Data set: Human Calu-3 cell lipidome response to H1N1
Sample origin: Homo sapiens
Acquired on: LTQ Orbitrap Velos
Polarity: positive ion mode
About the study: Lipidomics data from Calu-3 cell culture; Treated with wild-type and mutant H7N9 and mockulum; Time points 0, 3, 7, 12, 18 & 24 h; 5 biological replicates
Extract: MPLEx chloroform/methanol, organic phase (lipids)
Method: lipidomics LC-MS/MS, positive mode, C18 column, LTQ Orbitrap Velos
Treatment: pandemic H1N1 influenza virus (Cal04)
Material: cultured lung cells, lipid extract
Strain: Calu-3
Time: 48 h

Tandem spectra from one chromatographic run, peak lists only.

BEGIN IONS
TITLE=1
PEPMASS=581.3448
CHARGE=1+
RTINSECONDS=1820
141.068 4
147.115 22
163.014 3
167.977 6
184.070 6
185.987 5
189.161 4
239.043 15
337.019 100
393.080 70
413.049 4
469.109 40
525.171 79
END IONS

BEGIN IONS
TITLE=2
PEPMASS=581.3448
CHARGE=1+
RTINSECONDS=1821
469.070 5
496.371 3
521.270 6
523.382 6
525.212 100
526.234 12
562.860 6
563.582 9
564.577 4
581.351 19
END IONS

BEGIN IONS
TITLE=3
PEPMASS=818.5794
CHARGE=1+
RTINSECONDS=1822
184.137 16
475.531 5
482.588 6
552.454 6
578.034 6
583.429 6
633.629 100
659.628 7
677.463 18
686.413 5
731.651 12
735.828 5
758.383 5
759.633 26
760.630 8
782.569 7
800.642 58
801.727 12
END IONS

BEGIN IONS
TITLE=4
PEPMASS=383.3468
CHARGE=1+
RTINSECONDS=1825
95.084 4
109.100 100
127.110 3
311.290 5
312.294 19
365.316 5
END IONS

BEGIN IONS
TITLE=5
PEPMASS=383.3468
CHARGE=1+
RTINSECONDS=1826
109.038 100
127.027 53
312.289 15
323.181 6
325.089 3
327.237 8
341.376 4
365.293 87
366.298 3
END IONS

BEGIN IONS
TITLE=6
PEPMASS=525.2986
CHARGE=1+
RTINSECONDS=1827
91.053 14
92.056 6
104.106 8
117.068 100
118.072 57
119.075 9
184.071 5
239.044 12
337.018 7
355.923 3
413.047 4
469.111 50
END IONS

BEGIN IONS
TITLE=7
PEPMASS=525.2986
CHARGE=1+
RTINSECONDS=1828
116.986 8
118.037 7
193.027 6
194.073 9
221.044 7
222.077 9
223.121 4
310.247 8
311.210 6
325.092 12
326.168 31
327.194 26
401.227 8
402.248 62
403.211 100
469.120 11
507.396 14
508.513 5
END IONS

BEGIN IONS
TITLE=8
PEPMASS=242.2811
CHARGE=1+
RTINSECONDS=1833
98.063 8
111.032 10
113.040 10
140.083 7
152.171 11
156.115 9
160.118 5
168.046 11
169.877 8
171.026 5
183.095 31
199.013 6
200.125 30
206.171 44
207.170 9
224.137 79
225.185 100
242.278 92
END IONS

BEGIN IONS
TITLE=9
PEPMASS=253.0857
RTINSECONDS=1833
95.084 9
108.925 43
109.100 7
116.966 35
123.115 9
126.935 14
132.961 14
137.131 6
150.953 15
168.981 100
193.000 21
195.033 33
196.167 6
211.027 16
229.920 54
235.164 6
235.201 8
239.915 12
END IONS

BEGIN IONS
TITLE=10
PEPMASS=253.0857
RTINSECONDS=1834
59.042 25
121.098 3
123.138 4
137.111 4
141.169 4
155.056 3
169.040 5
175.052 6
177.045 8
192.958 31
194.953 100
207.231 7
209.193 6
210.964 65
217.233 19
235.098 85
END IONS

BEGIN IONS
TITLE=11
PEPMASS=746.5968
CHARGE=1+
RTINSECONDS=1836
184.007 100
547.292 12
561.698 4
603.537 4
605.537 33
661.296 3
686.326 3
703.223 4
728.613 23
729.582 17
END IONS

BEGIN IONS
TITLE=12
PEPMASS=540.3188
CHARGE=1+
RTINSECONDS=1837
201.143 11
281.128 6
327.237 12
352.241 4
443.896 4
455.039 7
456.102 8
479.695 6
482.077 13
484.171 5
488.468 5
494.323 4
496.078 5
505.284 7
507.204 9
522.336 46
523.381 100
531.990 8
END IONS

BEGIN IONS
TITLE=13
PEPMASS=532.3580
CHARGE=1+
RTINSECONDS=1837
104.105 7
120.964 13
128.953 7
139.127 5
146.026 5
164.918 8
195.000 15
213.121 14
241.259 5
261.730 5
336.337 6
369.330 32
469.836 5
471.280 22
473.291 16
489.287 100
END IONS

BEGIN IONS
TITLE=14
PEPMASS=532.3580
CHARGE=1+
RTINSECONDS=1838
373.019 11
397.343 11
413.396 13
446.699 8
459.465 7
469.316 10
471.266 94
472.272 27
473.069 10
474.308 21
487.593 13
489.280 84
490.209 14
496.107 8
514.108 42
515.410 100
523.630 16
524.375 6
END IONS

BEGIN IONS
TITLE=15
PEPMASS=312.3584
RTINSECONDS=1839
165.071 4
167.178 3
234.155 3
242.297 4
252.128 3
255.220 3
256.133 3
270.153 3
275.294 5
276.250 3
277.174 37
294.189 18
295.296 100
END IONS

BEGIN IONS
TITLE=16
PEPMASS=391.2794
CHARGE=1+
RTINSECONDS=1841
113.076 30
148.961 83
167.028 16
251.124 4
261.021 21
279.111 100
373.355 4
END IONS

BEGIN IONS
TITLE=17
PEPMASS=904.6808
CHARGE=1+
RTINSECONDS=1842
97.100 5
111.116 5
117.089 19
131.068 7
133.084 100
135.098 3
175.092 3
177.109 23
184.071 11
END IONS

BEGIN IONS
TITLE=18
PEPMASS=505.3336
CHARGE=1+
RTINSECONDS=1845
195.046 11
347.194 11
391.659 13
423.430 12
427.200 13
443.226 18
445.816 18
447.355 22
461.451 19
463.350 27
469.273 16
470.004 13
487.351 100
488.334 45
489.202 44
490.302 18
496.302 17
497.128 100
END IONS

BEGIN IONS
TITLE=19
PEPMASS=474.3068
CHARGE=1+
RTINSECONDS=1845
250.059 4
306.121 33
325.305 25
362.183 100
418.247 11
END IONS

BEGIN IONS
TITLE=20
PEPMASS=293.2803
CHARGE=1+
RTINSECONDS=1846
95.084 9
97.064 2
97.100 10
109.100 8
111.079 3
111.115 7
121.099 5
123.115 5
125.095 2
125.131 2
135.115 6
137.131 3
149.130 4
163.146 3
179.177 2
191.177 2
275.269 18
293.279 100
END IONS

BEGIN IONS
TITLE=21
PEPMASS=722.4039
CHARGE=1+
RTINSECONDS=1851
184.071 4
191.140 2
213.122 19
532.270 49
722.403 100
END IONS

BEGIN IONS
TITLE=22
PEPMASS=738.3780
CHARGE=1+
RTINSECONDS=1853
548.243 84
639.673 3
653.251 3
680.041 4
681.319 6
682.405 4
694.361 89
695.370 100
719.598 3
720.457 4
722.113 5
END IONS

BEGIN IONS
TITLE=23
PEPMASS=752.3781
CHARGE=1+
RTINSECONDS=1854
191.140 2
213.122 4
245.111 3
340.122 2
530.254 12
546.248 2
548.264 2
562.243 50
652.290 2
694.336 2
695.306 3
709.358 3
752.376 100
END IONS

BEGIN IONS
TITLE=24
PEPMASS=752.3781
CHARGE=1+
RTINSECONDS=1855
477.404 6
530.287 93
546.289 11
562.262 100
563.364 11
695.343 10
696.443 7
708.302 8
709.409 18
733.723 4
734.787 5
735.594 4
737.491 5
END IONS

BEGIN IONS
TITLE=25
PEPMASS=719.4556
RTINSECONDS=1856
135.079 8
184.070 100
185.074 11
191.140 60
192.143 45
193.146 10
719.445 10
END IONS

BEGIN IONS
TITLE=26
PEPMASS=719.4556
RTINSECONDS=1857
184.050 3
191.161 3
532.912 5
534.042 5
645.555 7
646.444 21
701.335 8
702.471 100
END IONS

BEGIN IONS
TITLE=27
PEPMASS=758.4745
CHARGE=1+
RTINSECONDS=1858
184.004 100
281.061 13
341.113 4
392.281 4
429.121 17
503.077 24
538.281 3
617.755 6
673.134 7
695.530 4
698.590 8
700.830 4
714.502 3
736.622 3
740.569 30
741.603 10
END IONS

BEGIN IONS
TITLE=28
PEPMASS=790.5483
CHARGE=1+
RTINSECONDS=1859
184.053 9
364.350 3
591.495 3
604.723 4
605.595 100
649.644 5
690.595 11
730.499 3
731.648 7
745.333 3
772.695 23
773.970 3
END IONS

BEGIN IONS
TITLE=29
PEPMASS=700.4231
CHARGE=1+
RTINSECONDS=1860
107.964 2
129.825 2
183.811 2
184.070 15
191.140 8
192.143 3
219.171 5
264.091 30
270.123 2
337.263 3
400.964 2
433.022 3
482.255 45
483.260 7
700.421 100
END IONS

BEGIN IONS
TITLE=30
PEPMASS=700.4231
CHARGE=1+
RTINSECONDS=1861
191.128 35
264.099 6
410.181 11
482.278 49
508.333 9
509.940 6
532.210 16
580.469 5
588.393 37
616.055 3
641.313 7
644.450 100
657.185 3
674.949 5
681.654 6
682.538 9
END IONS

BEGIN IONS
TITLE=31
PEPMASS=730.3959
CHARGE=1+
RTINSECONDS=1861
109.100 5
135.078 32
135.115 5
149.094 13
151.073 19
163.145 11
165.089 6
177.124 48
179.140 9
184.070 98
185.151 6
189.125 9
191.140 100
205.119 50
207.134 36
292.086 8
339.284 7
540.264 7
END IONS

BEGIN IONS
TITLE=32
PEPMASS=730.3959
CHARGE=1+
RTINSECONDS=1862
184.060 21
185.032 20
468.304 13
496.309 43
511.243 22
512.373 25
524.416 29
540.232 35
580.516 16
601.317 24
670.234 31
674.466 100
684.368 15
692.492 14
702.418 50
712.027 27
712.740 19
713.466 31
END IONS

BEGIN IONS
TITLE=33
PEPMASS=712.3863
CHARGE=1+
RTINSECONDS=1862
135.079 13
149.094 9
163.146 4
177.125 13
184.070 4
191.140 100
203.103 13
205.119 12
494.261 4
522.251 6
600.263 6
684.393 10
712.388 8
END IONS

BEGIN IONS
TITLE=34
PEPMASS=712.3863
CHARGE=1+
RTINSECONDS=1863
191.084 10
393.998 4
427.258 5
452.307 5
463.927 4
508.352 7
522.344 23
561.303 4
591.723 8
600.368 8
626.477 5
627.145 6
628.290 5
652.471 5
656.416 10
684.433 100
694.453 4
703.314 14
END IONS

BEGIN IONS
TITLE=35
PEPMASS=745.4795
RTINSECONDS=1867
135.078 5
184.071 100
185.074 7
191.140 50
554.252 5
555.255 11
745.473 5
END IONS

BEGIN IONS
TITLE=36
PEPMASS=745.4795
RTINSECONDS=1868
184.012 88
191.115 36
410.126 30
508.231 10
532.226 14
553.732 5
554.426 35
555.317 100
588.229 26
604.841 13
644.374 71
646.674 7
660.360 11
699.340 7
700.556 81
713.442 7
719.269 9
727.654 13
END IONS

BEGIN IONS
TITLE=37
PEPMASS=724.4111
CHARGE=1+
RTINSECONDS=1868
191.140 6
213.122 40
214.125 21
532.270 36
533.273 90
534.276 31
724.411 100
END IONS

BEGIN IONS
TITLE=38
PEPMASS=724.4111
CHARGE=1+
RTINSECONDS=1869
532.343 37
533.330 100
534.335 31
END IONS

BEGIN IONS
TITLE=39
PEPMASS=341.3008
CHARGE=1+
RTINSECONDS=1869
95.084 28
97.100 12
103.074 5
109.100 19
111.115 6
117.089 2
121.099 1
123.115 10
125.094 1
135.115 2
137.131 4
139.110 1
151.146 2
215.198 1
249.254 1
267.265 3
285.275 16
341.300 100
END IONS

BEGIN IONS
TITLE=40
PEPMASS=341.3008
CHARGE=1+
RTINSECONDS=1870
81.096 11
85.119 5
95.088 19
97.074 18
109.097 15
111.104 13
123.085 14
125.092 5
137.092 13
151.124 5
165.106 4
249.228 11
265.267 3
267.234 53
285.270 100
323.366 4
END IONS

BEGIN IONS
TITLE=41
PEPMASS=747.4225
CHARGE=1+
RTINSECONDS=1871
184.018 100
185.110 23
364.392 5
412.251 4
492.431 4
548.340 5
563.674 23
607.748 7
645.506 4
646.504 6
688.701 5
689.469 5
690.253 4
692.470 8
703.410 4
730.586 38
731.413 14
736.534 5
END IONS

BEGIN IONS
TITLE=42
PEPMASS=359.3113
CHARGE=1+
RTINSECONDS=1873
91.054 9
95.084 8
109.099 7
167.977 5
191.894 5
199.143 5
227.921 7
229.920 7
242.763 5
267.963 12
268.295 13
269.962 24
316.926 4
318.852 100
320.296 4
321.998 5
328.847 20
341.297 11
END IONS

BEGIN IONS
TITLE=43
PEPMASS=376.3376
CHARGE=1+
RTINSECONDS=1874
89.029 12
151.067 13
152.103 28
208.991 9
244.014 28
246.312 9
275.160 20
287.327 10
292.203 7
302.184 7
316.130 22
317.831 13
320.901 8
330.035 7
332.146 19
357.236 7
358.281 100
359.373 92
END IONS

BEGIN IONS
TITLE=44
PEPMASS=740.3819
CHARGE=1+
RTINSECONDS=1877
184.023 5
548.279 27
549.249 100
550.250 57
642.619 8
655.266 6
681.418 19
695.561 7
696.458 17
697.401 14
721.716 5
722.443 10
723.434 23
END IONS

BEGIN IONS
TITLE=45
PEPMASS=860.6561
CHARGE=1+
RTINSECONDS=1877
97.100 8
111.116 6
117.089 12
133.084 82
160.913 7
177.110 16
184.070 100
185.074 9
194.210 4
207.996 13
216.022 3
246.017 4
373.781 3
395.299 4
467.242 3
721.925 4
723.240 3
773.498 22
END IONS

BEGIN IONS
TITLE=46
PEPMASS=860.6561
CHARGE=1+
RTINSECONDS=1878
341.393 5
397.214 3
675.645 8
773.604 12
775.537 3
842.672 11
843.710 100
END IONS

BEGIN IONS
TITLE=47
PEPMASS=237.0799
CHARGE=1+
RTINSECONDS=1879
116.966 78
134.977 11
195.033 100
237.080 7
END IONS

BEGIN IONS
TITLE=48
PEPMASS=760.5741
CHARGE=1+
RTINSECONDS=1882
184.016 100
282.982 5
299.241 19
485.350 16
504.198 3
505.161 3
547.317 4
575.465 10
606.669 3
619.691 3
631.306 3
692.561 4
704.463 4
742.512 6
743.556 19
END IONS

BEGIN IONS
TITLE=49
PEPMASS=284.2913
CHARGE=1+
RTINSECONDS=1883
85.081 6
95.097 27
164.180 24
172.073 7
193.131 9
195.241 25
210.077 21
221.240 9
226.241 18
229.134 8
230.052 7
241.089 7
243.048 13
248.168 12
256.210 21
257.047 7
266.192 100
267.271 88
END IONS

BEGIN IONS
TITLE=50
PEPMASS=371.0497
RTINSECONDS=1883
116.966 14
195.033 100
268.946 7
310.992 9
329.003 11
353.040 4
371.049 7
END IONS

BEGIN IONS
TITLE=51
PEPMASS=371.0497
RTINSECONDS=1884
111.102 4
128.997 22
147.018 21
194.990 15
241.173 26
259.167 100
268.308 5
294.936 7
311.095 11
328.955 80
352.663 10
353.297 27
354.269 5
355.058 45
END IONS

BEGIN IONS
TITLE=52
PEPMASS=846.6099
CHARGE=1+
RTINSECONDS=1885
478.353 4
562.295 9
564.383 9
639.643 5
648.683 3
661.614 100
759.535 22
760.685 5
761.718 8
775.309 4
784.982 4
786.366 11
787.537 7
802.903 6
815.412 3
822.565 5
828.575 35
829.486 5
END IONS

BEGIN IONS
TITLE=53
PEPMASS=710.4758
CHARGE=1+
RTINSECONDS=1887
379.232 20
449.450 13
450.461 13
563.595 16
569.523 13
604.393 14
625.329 46
633.533 12
647.628 28
650.495 40
652.755 46
665.702 15
668.482 16
680.534 13
682.418 18
692.311 100
693.298 75
701.281 25
END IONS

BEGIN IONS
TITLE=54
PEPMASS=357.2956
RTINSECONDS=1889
115.037 32
227.922 4
267.964 37
287.004 5
298.841 5
316.854 100
317.859 4
326.849 21
END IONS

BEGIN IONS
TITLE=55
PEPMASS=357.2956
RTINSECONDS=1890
115.061 48
133.132 23
163.139 4
225.025 4
227.163 15
241.176 4
245.157 100
253.114 3
269.084 8
283.286 3
297.373 3
301.200 8
312.348 4
315.257 4
321.399 3
325.347 6
339.235 44
340.278 8
END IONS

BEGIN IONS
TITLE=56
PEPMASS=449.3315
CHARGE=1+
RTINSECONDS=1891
255.118 9
269.096 6
303.289 11
309.210 6
317.283 9
329.211 7
386.660 7
388.651 9
389.339 22
391.462 8
392.665 17
393.266 22
407.195 8
413.410 10
417.137 8
421.462 7
431.345 100
432.398 17
END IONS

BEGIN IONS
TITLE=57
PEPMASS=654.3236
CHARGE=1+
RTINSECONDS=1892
569.226 6
594.402 5
596.427 10
624.715 3
636.358 14
637.339 100
END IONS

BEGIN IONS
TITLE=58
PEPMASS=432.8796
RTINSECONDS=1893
208.968 6
210.898 9
318.931 11
320.899 100
322.907 69
377.060 5
414.455 3
415.335 12
END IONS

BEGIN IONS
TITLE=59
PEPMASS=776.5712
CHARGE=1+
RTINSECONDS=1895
184.056 61
185.224 12
492.362 16
591.600 100
627.608 17
635.568 29
652.437 15
679.526 11
684.692 13
689.522 15
691.233 18
703.108 17
716.039 32
733.698 16
748.812 16
758.514 88
759.512 22
767.742 32
END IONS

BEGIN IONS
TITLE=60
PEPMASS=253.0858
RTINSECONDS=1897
95.084 7
97.100 6
108.925 38
109.100 7
116.966 31
123.116 6
126.935 8
132.961 18
150.953 15
168.982 100
193.000 13
195.033 39
197.114 5
211.027 9
229.920 62
235.165 8
235.201 10
239.915 13
END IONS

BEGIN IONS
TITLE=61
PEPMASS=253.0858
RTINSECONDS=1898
109.086 3
121.094 5
123.131 4
139.143 3
151.139 3
169.079 5
175.127 7
179.112 4
191.153 5
193.016 31
195.030 100
196.060 3
207.154 13
210.994 61
217.175 18
235.122 92
236.189 4
END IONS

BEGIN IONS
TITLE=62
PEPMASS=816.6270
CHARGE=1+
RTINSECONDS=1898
97.100 7
111.115 4
117.089 12
131.068 5
133.084 87
177.109 21
184.070 100
185.074 3
END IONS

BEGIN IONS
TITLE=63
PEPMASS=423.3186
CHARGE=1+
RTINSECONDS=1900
109.100 1
255.134 4
311.196 12
367.258 19
423.318 100
END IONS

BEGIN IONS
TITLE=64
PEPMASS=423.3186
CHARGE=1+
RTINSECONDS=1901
311.160 12
363.109 8
365.146 5
367.235 100
380.241 5
382.198 26
387.308 3
405.288 38
406.378 11
414.887 15
423.321 45
END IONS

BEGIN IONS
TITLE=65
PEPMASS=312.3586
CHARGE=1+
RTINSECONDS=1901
253.887 2
312.358 100
END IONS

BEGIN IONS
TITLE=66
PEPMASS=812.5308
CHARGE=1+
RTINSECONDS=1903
183.905 5
207.948 75
565.421 4
605.660 78
627.612 54
628.906 4
714.688 46
725.620 100
727.348 6
753.559 24
754.469 8
756.403 8
769.672 13
776.678 4
780.558 5
794.555 11
795.669 5
803.820 6
END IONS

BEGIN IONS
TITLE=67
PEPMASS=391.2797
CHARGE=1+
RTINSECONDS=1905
71.080 9
113.073 52
148.993 27
167.103 6
261.067 100
279.114 41
END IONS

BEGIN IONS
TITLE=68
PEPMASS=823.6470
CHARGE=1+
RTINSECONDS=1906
423.290 100
764.554 15
791.627 3
805.551 7
806.762 8
END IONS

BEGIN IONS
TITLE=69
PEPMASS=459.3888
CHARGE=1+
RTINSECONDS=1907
175.033 7
238.105 8
265.005 7
310.155 8
311.220 7
341.130 7
343.298 13
369.187 7
371.320 18
374.936 9
395.419 9
397.274 13
399.324 35
400.245 37
401.048 62
403.209 100
441.407 54
442.255 74
END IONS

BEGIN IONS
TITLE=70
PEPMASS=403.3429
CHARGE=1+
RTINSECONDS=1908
176.184 4
216.102 3
254.236 3
258.229 3
259.164 4
272.229 3
283.219 3
343.330 6
357.401 5
365.349 7
366.300 20
367.320 51
383.282 3
384.329 31
385.304 100
END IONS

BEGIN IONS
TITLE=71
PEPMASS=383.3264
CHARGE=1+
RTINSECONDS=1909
109.108 5
163.169 3
175.096 5
183.141 5
205.117 4
207.188 4
211.229 6
239.058 5
251.168 7
303.227 3
309.281 4
323.323 100
325.337 10
340.122 4
341.925 8
351.192 3
355.339 4
365.345 44
END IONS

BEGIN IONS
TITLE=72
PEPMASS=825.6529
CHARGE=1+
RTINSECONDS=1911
123.954 6
146.979 11
184.070 100
237.895 5
548.898 6
633.124 7
646.384 8
766.566 19
796.248 8
END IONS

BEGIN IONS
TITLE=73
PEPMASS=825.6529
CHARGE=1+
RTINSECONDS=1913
184.161 4
423.315 62
424.301 100
425.411 64
541.419 5
548.554 3
640.613 5
684.581 4
740.333 3
765.670 7
766.685 52
767.663 5
781.486 4
782.588 6
807.474 19
808.562 10
END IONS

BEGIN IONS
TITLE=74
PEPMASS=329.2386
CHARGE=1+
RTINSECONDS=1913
174.982 6
195.148 8
202.982 11
209.049 23
219.221 5
250.942 76
253.010 100
255.177 11
268.247 11
269.160 15
271.067 11
273.181 6
279.310 9
287.177 11
293.115 5
297.131 7
311.120 66
312.296 50
END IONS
